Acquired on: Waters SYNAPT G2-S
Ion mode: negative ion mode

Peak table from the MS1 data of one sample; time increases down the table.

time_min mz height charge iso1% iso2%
12.51 176.884 1.3e2 - - -
12.53 274.884 6.1e2 - - -
12.53 338.760 4.0e2 1 37 -
12.53 281.249 2.8e2 - - -
12.53 359.863 1.5e2 - - -
12.53 145.929 1.3e2 - - -
12.54 288.007 1.0e2 - - -
12.56 830.673 2.3e2 - - -
12.56 284.875 1.2e2 - - -
12.58 196.908 2.8e2 - - -
12.58 453.393 2.4e2 - - -
12.58 282.028 2.2e2 - - -
12.58 281.848 1.4e2 - - -
12.58 193.087 1.3e2 - - -
12.58 104.955 1.3e2 - - -
12.58 197.022 8.9e1 - - -
12.59 297.046 2.5e2 - - -
12.59 830.658 2.4e2 - - -
12.59 309.006 2.4e2 - - -
12.59 196.900 2.2e2 - - -
12.59 208.824 1.5e2 - - -
12.59 266.853 1.4e2 - - -
12.59 124.051 1.2e2 - - -
12.61 132.868 4.8e2 - - -
12.61 920.714 3.4e2 1 90 34
12.61 239.069 2.8e2 - - -
12.61 225.026 1.9e2 - - -
12.63 119.948 2.2e2 - - -
12.63 368.798 2.0e2 - - -
12.63 271.227 2.0e2 - - -
12.63 425.364 1.8e2 - - -
12.63 220.846 1.5e2 - - -
12.63 174.953 1.5e2 - - -
12.63 275.886 1.4e2 - - -
12.63 443.299 1.1e2 - - -
12.66 299.258 2.7e2 - - -
12.66 323.215 2.1e2 - - -
12.66 138.911 1.7e2 - - -
12.66 216.887 1.5e2 - - -
12.67 369.299 4.3e2 - - -
